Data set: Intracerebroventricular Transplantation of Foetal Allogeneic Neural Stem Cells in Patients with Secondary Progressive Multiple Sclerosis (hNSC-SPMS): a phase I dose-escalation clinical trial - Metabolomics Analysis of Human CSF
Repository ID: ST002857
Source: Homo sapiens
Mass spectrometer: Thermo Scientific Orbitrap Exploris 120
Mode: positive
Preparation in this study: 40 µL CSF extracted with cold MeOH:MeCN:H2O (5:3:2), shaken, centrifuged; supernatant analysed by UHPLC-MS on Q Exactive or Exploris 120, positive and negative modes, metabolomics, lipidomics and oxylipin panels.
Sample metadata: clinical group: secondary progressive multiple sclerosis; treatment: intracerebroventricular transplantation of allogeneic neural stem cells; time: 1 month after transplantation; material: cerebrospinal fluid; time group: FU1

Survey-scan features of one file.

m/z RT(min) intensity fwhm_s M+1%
581.419 2.34 3.9e5 3 -
649.753 2.34 3.1e5 3 87
549.890 2.34 3.0e5 2 78
455.331 2.34 2.9e5 1 -
908.652 2.34 2.7e5 2 49
507.348 2.34 2.7e5 3 -
459.633 2.34 2.4e5 2 95
647.428 2.34 2.3e5 2 67
651.739 2.34 2.3e5 4 79
748.524 2.34 2.3e5 3 -
664.429 2.34 2.0e5 4 -
327.214 2.34 1.9e5 4 -
666.080 2.34 1.8e5 2 85
509.333 2.34 1.7e5 2 -
770.538 2.34 1.7e5 3 -
644.950 2.34 1.7e5 2 -
584.364 2.34 1.7e5 2 -
581.888 2.34 1.4e5 5 -
649.145 2.34 1.3e5 2 -
205.017 2.34 1.3e5 15 -
394.243 2.34 1.3e5 2 -
509.982 2.34 1.0e6 3 91
387.272 2.34 6.1e5 1 -
628.195 2.34 4.8e5 2 55
587.049 2.34 3.3e5 3 66
597.352 2.34 2.3e5 2 57
603.376 2.34 2.0e5 3 -
644.191 2.34 1.8e5 2 -
520.037 2.34 1.4e5 2 -
714.426 2.34 1.2e5 2 -
640.084 2.34 1.0e5 3 -
751.002 2.34 5.6e5 3 91
636.730 2.34 3.1e5 3 -
467.290 2.34 1.9e5 2 55
502.292 2.34 1.6e5 2 -
464.813 2.34 1.5e5 3 -
118.528 2.34 1.4e5 6 -
692.413 2.34 1.4e5 3 -
489.805 2.34 1.3e5 2 -
846.062 2.34 8.4e4 3 -
653.464 2.35 8.5e5 3 32
571.704 2.35 8.2e5 3 79
753.479 2.35 4.6e5 3 78
570.052 2.35 4.3e5 3 122
454.830 2.35 3.8e5 2 -
530.856 2.35 2.9e5 4 -
749.026 2.35 2.3e5 2 51
633.426 2.35 2.1e5 4 102
562.351 2.35 1.7e5 2 -
393.261 2.35 8.7e4 3 -
721.472 2.35 8.2e4 1 -
441.330 2.35 1.0e6 2 52
631.451 2.35 9.2e5 3 67
688.162 2.35 8.9e5 3 54
414.228 2.35 8.0e5 1 -
729.490 2.35 7.3e5 3 15
506.679 2.35 6.5e5 3 -
556.046 2.35 2.8e5 2 -
635.413 2.35 2.7e5 3 69
619.085 2.35 2.7e5 2 -
625.414 2.35 2.0e5 3 77
446.609 2.35 1.6e5 2 -
332.331 2.35 1.4e5 4 -
645.191 2.35 1.1e5 2 -
674.107 2.35 1.1e5 2 -
709.092 2.35 9.8e4 2 -
559.015 2.36 6.2e5 3 52
731.968 2.36 6.1e5 4 17
573.356 2.36 5.1e5 3 89
435.294 2.36 5.0e5 3 51
527.877 2.36 3.6e5 2 49
622.389 2.36 3.2e5 3 60
864.626 2.36 3.0e5 2 51
732.470 2.36 2.6e5 5 -
103.956 2.36 1.0e5 3 -
557.029 2.36 8.4e5 3 100
555.377 2.36 5.4e5 3 104
530.354 2.36 5.1e5 3 -
869.581 2.36 4.9e5 2 47
726.511 2.36 3.7e5 2 79
432.816 2.36 3.0e5 2 -
537.860 2.36 1.8e5 2 -
684.111 2.36 1.5e5 2 -
480.279 2.36 1.2e5 2 -
493.655 2.37 1.0e6 3 90
674.505 2.37 1.0e6 2 39
728.989 2.37 8.9e5 3 35
492.003 2.37 4.8e5 2 58
637.109 2.37 3.4e5 1 58
540.373 2.37 2.6e5 2 -
572.707 2.37 2.0e5 4 -
540.337 2.37 1.9e5 5 -
824.049 2.37 1.9e5 3 80
447.789 2.37 1.8e5 2 -
575.339 2.37 1.8e5 2 78
442.799 2.37 1.5e5 1 -
506.366 2.37 1.4e5 2 -
504.309 2.37 1.1e5 1 -
554.060 2.37 1.1e5 2 -
170.096 2.37 8.8e4 2 -
